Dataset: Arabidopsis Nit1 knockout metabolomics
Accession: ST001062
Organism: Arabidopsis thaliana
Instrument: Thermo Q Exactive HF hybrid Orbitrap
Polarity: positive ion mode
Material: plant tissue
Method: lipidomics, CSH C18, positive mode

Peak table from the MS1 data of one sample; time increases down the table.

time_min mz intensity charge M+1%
0.39 250.0147 5.0e5 - -
0.39 579.1713 5.2e6 1 35
0.39 218.0459 5.2e6 - -
0.39 404.1555 4.7e6 1 22
0.39 813.2588 3.5e6 1 45
0.39 633.1204 2.9e6 - -
0.39 185.0325 2.9e6 - -
0.39 163.0754 2.1e6 - -
0.39 365.1210 1.7e6 - -
0.39 302.1348 1.6e6 - -
0.39 313.0321 1.5e6 - -
0.39 591.1478 1.4e6 1 30
0.39 342.1160 1.3e6 - -
0.39 390.1760 1.3e6 1 15
0.39 337.0896 1.3e6 - -
0.39 136.0619 1.1e6 - -
0.39 282.1549 1.0e6 - -
0.39 249.0374 8.4e5 - -
0.39 193.1259 8.2e5 - -
0.39 487.1926 7.6e5 - -
0.39 649.1173 7.3e5 - -
0.39 355.1786 7.1e5 - -
0.39 263.0166 6.2e5 - -
0.39 663.1331 6.1e5 - -
0.39 193.0862 5.4e5 - -
0.39 797.2064 5.1e5 - -
0.39 145.0497 5.1e5 - -
0.40 808.3033 5.2e6 1 41
0.40 409.1108 3.5e6 1 15
0.40 337.0721 3.3e6 - -
0.40 240.8663 3.2e6 - -
0.40 535.1814 3.0e6 1 31
0.40 143.0817 2.9e6 - -
0.40 291.0842 2.5e6 - -
0.40 256.0018 2.5e6 - -
0.40 261.1560 2.3e6 - -
0.40 219.0267 2.3e6 - -
0.40 321.0949 2.2e6 - -
0.40 303.0843 2.2e6 - -
0.40 372.9272 2.2e6 - -
0.40 254.1612 2.1e6 - -
0.40 192.1419 1.9e6 - -
0.40 136.0792 1.8e6 - -
0.40 393.1348 1.7e6 - -
0.40 617.1264 1.7e6 - -
0.40 558.2817 1.7e6 1 35
0.40 341.8179 1.6e6 - -
0.40 338.0640 1.5e6 1 20
0.40 799.2217 1.5e6 - -
0.40 379.0429 1.5e6 - -
0.40 362.0638 1.4e6 1 33
0.40 373.0798 1.2e6 - -
0.40 364.0829 1.2e6 - -
0.40 540.2449 1.1e6 - -
0.40 319.0792 1.1e6 - -
0.40 146.0925 1.0e6 - -
0.40 409.1836 9.2e5 - -
0.40 561.1748 9.1e5 - -
0.40 335.1106 9.1e5 - -
0.40 305.1000 9.0e5 - -
0.40 538.2291 8.9e5 - -
0.40 437.0781 7.6e5 - -
0.40 150.0066 7.5e5 - -
0.40 370.1217 7.3e5 - -
0.40 395.1318 7.3e5 - -
0.40 480.1273 6.9e5 - -
0.40 242.8646 6.6e5 - -
0.40 554.9914 6.3e5 - -
0.40 517.1709 6.3e5 - -
0.40 491.1318 5.3e5 - -
0.40 133.0609 5.3e5 - -
0.40 339.0846 5.2e5 - -
0.40 387.1420 5.1e5 - -
0.40 223.8762 4.3e6 - -
0.40 274.8736 4.0e6 - -
0.40 307.8377 3.1e6 - -
0.40 307.1769 2.2e6 1 16
0.40 291.8637 2.0e6 - -
0.40 222.9884 1.9e6 - -
0.40 173.1399 1.8e6 - -
0.40 538.1327 1.5e6 - -
0.40 273.9737 1.5e6 - -
0.40 141.9130 1.2e6 - -
0.40 296.0661 1.1e6 - -
0.40 559.1586 9.4e5 - -
0.40 291.1818 9.2e5 - -
0.40 427.1738 8.5e5 - -
0.40 241.1548 8.1e5 - -
0.40 121.0650 7.2e5 - -
0.40 408.7893 7.1e5 - -
0.40 416.9987 6.9e5 - -
0.40 208.9727 6.1e5 - -
0.40 174.0351 6.0e5 - -
0.40 230.0979 5.8e5 - -
0.40 159.1242 5.2e5 - -
0.41 206.8861 4.8e6 - -
0.41 145.1449 2.5e6 - -
0.41 132.1263 2.0e6 - -
0.41 292.8454 2.0e6 3 58
0.41 122.9246 1.8e6 - -
0.41 188.1759 1.6e6 - -
0.41 190.9121 1.4e6 - -
0.41 202.0300 1.1e6 - -
0.41 156.0422 8.8e5 - -
0.41 160.1082 6.9e5 - -
0.42 175.1191 2.1e6 - -
0.42 132.1020 1.5e6 - -
0.42 189.0526 1.5e6 - -
0.42 299.0530 1.1e6 - -
0.42 233.1321 9.4e5 - -
0.42 150.0776 9.1e5 - -
0.42 189.1599 8.8e5 - -
0.42 148.1141 8.3e5 - -
0.42 205.0975 7.3e5 - -
0.42 233.0789 6.6e5 - -
0.42 147.0475 6.3e5 - -
0.42 192.0768 5.6e5 - -
0.42 129.0370 3.5e6 - -
0.42 166.0865 3.2e6 - -
0.42 170.0038 2.6e6 - -
0.42 132.0479 1.9e6 - -
0.42 151.0354 1.7e6 - -
0.42 220.1181 1.2e6 - -
0.42 198.0351 1.1e6 - -
0.42 170.0664 9.1e5 - -
0.42 136.0619 8.3e5 - -
0.42 195.1229 7.9e5 - -
0.42 168.0456 7.8e5 - -
0.42 245.0060 6.9e5 - -
0.42 147.0631 6.4e5 - -
0.42 188.0708 5.1e5 - -
0.43 277.0324 2.7e6 - -
0.43 191.1214 2.0e6 - -
0.43 200.0739 8.6e5 - -
0.43 275.0432 7.9e5 - -
0.43 229.0377 6.4e5 - -
0.44 160.0792 5.0e6 1 10
0.44 409.1627 4.3e6 1 18
0.44 259.0483 2.8e6 1 12
0.44 392.0746 2.0e6 1 18
0.44 319.1156 1.5e6 - -
0.44 344.0535 1.2e6 - -
0.44 173.0577 9.8e5 - -
0.44 363.1418 9.2e5 - -
0.44 162.0551 7.4e5 - -
0.44 501.1183 6.7e5 - -
0.44 399.1536 6.5e5 - -
0.44 387.1420 6.5e5 - -
0.44 323.0532 6.1e5 - -
0.44 241.0840 6.1e5 - -
0.44 483.1076 5.8e5 - -
0.44 427.1375 5.0e5 - -
0.44 423.1417 4.9e5 - -
0.44 419.1551 4.8e5 - -
0.44 523.3485 4.8e5 - -
0.45 188.1105 5.2e6 1 11
0.45 239.0916 4.9e6 1 15
0.45 404.2282 4.4e6 1 22
0.45 369.1184 4.4e6 1 19
0.45 192.0657 4.0e6 - -
0.45 221.0923 3.0e6 - -
0.45 191.1432 2.7e6 - -
0.45 146.0605 2.3e6 - -
0.45 387.2017 2.2e6 - -
0.45 349.1263 2.2e6 1 22
0.45 209.1538 2.1e6 - -
0.45 257.1022 1.9e6 - -
0.45 335.1603 1.9e6 1 25
0.45 225.1487 1.8e6 - -
0.45 133.1013 1.8e6 - -
0.45 561.3052 1.6e6 1 39
0.45 371.2067 1.6e6 1 20
0.45 406.2076 1.5e6 - -
0.45 210.0621 1.4e6 - -
0.45 195.0623 1.1e6 - -
0.45 137.0963 1.1e6 - -
0.45 189.1276 1.1e6 - -
0.45 416.2640 1.1e6 - -
0.45 302.1237 9.6e5 - -
0.45 328.1971 9.0e5 - -
0.45 174.0950 8.5e5 - -
0.45 183.1018 8.3e5 - -
0.45 218.1213 8.3e5 - -
0.45 439.1362 8.0e5 - -
0.45 373.1162 7.8e5 - -
0.45 380.1918 7.5e5 - -
0.45 323.2585 7.3e5 - -
0.45 799.2211 7.0e5 - -
0.45 210.0893 7.0e5 - -
0.45 163.1119 6.8e5 - -
0.45 182.0813 6.5e5 - -
0.45 323.1242 6.1e5 - -
0.45 321.1449 6.0e5 - -
0.45 149.0963 5.9e5 - -
0.45 213.0906 5.8e5 - -
0.45 147.0554 5.8e5 - -
0.45 398.1672 5.5e5 - -
0.45 151.0755 5.3e5 - -
0.45 371.1466 5.1e5 - -
0.45 305.1498 4.8e5 - -
0.46 559.2885 4.6e6 1 22
0.46 229.1549 4.1e6 1 14
0.46 133.0762 4.0e6 - -
0.46 535.1816 3.6e6 1 29
0.46 172.1333 2.5e6 - -
0.46 409.1837 2.1e6 1 11
0.46 813.2591 1.9e6 1 27
0.46 404.1919 1.7e6 - -
0.46 595.2509 1.6e6 - -
0.46 432.2597 1.6e6 1 27
0.46 517.1710 1.4e6 - -
0.46 543.3150 1.2e6 - -
0.46 610.2136 1.2e6 1 39
0.46 503.3219 1.2e6 - -
0.46 538.1327 1.1e6 - -
0.46 235.1808 1.1e6 - -
0.46 147.0442 9.3e5 - -
0.46 285.1102 8.6e5 - -
0.46 186.1491 8.0e5 - -
0.46 406.2442 7.4e5 - -
0.46 338.1237 7.0e5 - -
0.46 191.1102 6.5e5 - -
0.46 170.1178 6.3e5 - -
0.46 418.2076 6.2e5 - -
0.46 137.0599 6.2e5 - -
0.46 778.2915 6.1e5 - -
0.46 345.1316 5.8e5 - -
0.46 138.1279 5.7e5 - -
0.46 298.1865 5.6e5 - -
0.46 246.1704 5.2e5 - -
0.46 191.0817 5.1e5 - -
0.46 336.1081 5.2e6 1 19
0.46 374.0640 5.0e6 1 16
0.46 258.1339 3.3e6 1 11
0.46 381.1660 2.4e6 - -
0.46 247.1841 2.0e6 - -
0.46 353.1347 1.8e6 - -
0.46 279.0632 1.6e6 - -
0.46 240.0822 1.6e6 - -
0.46 236.1680 1.2e6 - -
0.46 144.0480 1.1e6 - -
0.46 201.0662 8.8e5 - -
0.46 167.1068 8.2e5 - -
0.46 198.1491 7.8e5 - -
0.46 229.1440 7.5e5 - -
0.46 289.2312 6.6e5 - -
0.46 264.1807 6.4e5 - -
0.46 135.1170 5.5e5 - -
0.47 200.0178 1.6e6 - -
0.47 182.0272 1.1e6 - -
0.47 286.1653 1.1e6 - -
0.47 265.1408 7.7e5 - -
0.47 200.1284 6.3e5 - -
0.48 212.0921 2.5e6 - -
0.48 212.1649 2.3e6 - -
0.48 149.1175 2.1e6 - -
0.48 239.1282 1.3e6 - -
0.48 199.1443 5.5e5 - -
0.48 277.0840 5.1e5 - -
0.48 242.1754 4.6e6 - -
0.48 237.1093 4.3e6 1 8
0.48 128.0530 2.6e6 - -
0.48 217.1073 2.2e6 - -
0.48 230.1754 1.9e6 - -
0.48 236.1132 1.8e6 - -
0.48 251.1856 1.5e6 - -
0.48 179.1068 1.3e6 - -
0.48 302.1602 1.1e6 - -
0.48 193.0505 9.4e5 - -
0.48 230.0074 9.2e5 - -
0.48 274.1290 9.0e5 - -
0.48 295.0584 8.9e5 - -
0.48 214.1440 8.8e5 - -
0.48 235.0734 8.8e5 - -
0.48 284.1859 8.2e5 - -
0.48 159.0654 6.4e5 - -
0.48 156.1133 6.3e5 - -
0.48 214.0332 5.8e5 - -
0.48 423.2028 5.3e5 - -
0.48 256.1545 5.2e5 - -
0.48 234.1339 5.0e5 - -
0.49 216.1960 4.2e6 1 12
0.49 209.2015 3.7e6 1 15
0.49 200.1647 2.2e6 - -
0.49 149.0599 7.3e5 - -
0.49 261.2539 6.6e5 - -
0.50 168.1021 1.2e6 - -
0.50 181.1224 1.0e6 1 14
0.50 207.1593 2.9e6 - -
0.50 282.1470 2.5e6 1 14
0.50 266.1730 1.8e6 - -
0.50 213.1603 1.1e6 - -
0.50 183.0783 7.4e5 - -
0.50 251.1250 7.4e5 - -
0.50 224.1859 7.2e5 - -
0.50 236.1318 6.0e5 - -
0.50 309.2275 5.3e5 - -
0.51 163.1330 4.9e6 1 9
0.51 154.1228 9.8e5 - -
0.51 246.1703 7.5e5 - -
0.51 211.1333 5.8e5 - -
0.51 180.1596 5.8e5 - -
0.52 227.1280 1.5e6 - -
0.52 214.1798 1.3e6 1 16
0.52 215.1390 5.6e5 - -
0.52 282.2049 5.2e5 - -
0.52 230.2118 1.5e6 - -
0.52 237.1487 5.3e5 1 18
0.53 265.1406 2.7e6 1 9
0.53 158.0966 1.2e6 - -
0.53 225.1964 1.1e6 - -
0.53 307.1877 5.2e5 - -
0.55 665.4060 1.9e6 1 46
0.55 256.1700 5.0e5 - -
0.55 266.1520 4.9e6 1 13
0.55 211.1696 1.7e6 1 13
0.55 193.1590 1.6e6 1 15
0.55 175.1484 9.1e5 1 17
0.55 292.2638 7.6e5 - -
0.56 187.1266 2.7e6 1 9
0.56 173.1651 1.5e6 - -
0.56 163.0755 8.9e5 - -
0.56 239.1281 7.3e5 - -
0.58 256.0802 2.8e6 1 7
0.58 201.0483 2.6e6 1 13
0.58 321.2032 2.5e6 - -
0.58 272.0543 1.9e6 - -
0.58 170.1000 1.5e6 - -
0.58 340.2486 6.4e5 - -
0.58 335.2189 5.7e5 - -
0.58 278.1359 5.6e5 - -
0.58 490.3318 5.4e5 - -
0.58 368.2799 4.9e5 1 20
0.58 337.1986 2.4e6 1 19
0.59 291.1958 1.3e6 1 23
0.59 272.2225 1.1e6 - -
0.59 254.2117 6.7e5 - -
0.60 181.1225 1.6e6 1 11
0.61 192.1386 7.2e5 1 11
0.61 243.1232 4.8e5 - -
0.61 229.0686 6.1e5 - -
0.62 343.2961 1.2e6 - -
0.63 377.1939 4.9e5 1 20
0.64 248.1142 6.7e5 - -
0.64 160.0759 6.0e5 - -
0.65 340.2487 3.4e6 1 22
0.65 225.1964 3.3e6 1 15
0.65 149.0236 2.5e6 - -
0.65 368.2800 2.3e6 1 22
0.65 275.2009 2.2e6 1 13
0.65 163.1330 1.3e6 - -
0.65 257.1904 1.1e6 - -
0.65 327.0085 7.6e5 - -
0.65 329.0056 6.9e5 - -
0.65 345.2042 6.4e5 1 25
0.65 263.0819 5.6e5 - -
0.65 158.1541 5.3e5 - -
0.65 839.8631 5.0e5 - -
0.66 1048.8258 3.2e6 - -
0.66 1052.5800 1.5e6 2 95
0.66 1052.3290 6.5e5 - -
0.67 1052.8305 1.4e6 2 75
0.68 271.1695 1.9e6 1 19
0.69 271.1444 1.4e6 - -
0.69 301.2853 9.3e5 1 19
0.69 453.1679 8.8e5 1 26
0.69 437.1938 8.2e5 1 26
0.69 502.3171 6.3e5 - -
0.69 419.2409 5.8e5 1 26
0.69 414.2856 5.6e5 - -
0.69 172.1697 5.6e5 - -
0.70 256.2274 1.4e6 1 21
0.71 149.0236 2.3e6 - -
0.71 163.1330 1.3e6 - -
0.71 209.1541 5.3e5 - -
0.72 428.3852 1.6e6 - -
0.72 363.2624 1.5e6 - -
0.72 343.2271 1.1e6 1 23
0.72 442.4010 5.3e5 - -
0.73 228.2689 5.6e5 - -
0.74 214.2524 3.4e6 1 16
0.74 359.1833 1.6e6 1 20
0.74 337.2014 1.3e6 1 23
0.74 382.2593 1.3e6 - -
0.74 504.3174 6.5e5 - -
0.74 372.2748 4.9e5 - -
0.75 599.4103 3.7e6 1 43
0.75 518.3252 2.7e6 1 29
0.75 293.2114 1.2e6 - -
0.75 181.1225 1.1e6 1 11
0.75 301.2166 8.6e5 - -
0.75 383.2607 6.0e5 - -
0.75 135.1170 5.3e5 - -
0.75 338.2691 5.2e5 - -
0.75 357.1476 5.2e5 1 29
0.75 283.2058 4.9e5 - -
0.76 149.0235 2.9e6 - -
0.76 360.3111 1.2e6 - -
0.76 191.1796 1.1e6 - -
0.76 376.3062 1.0e6 - -
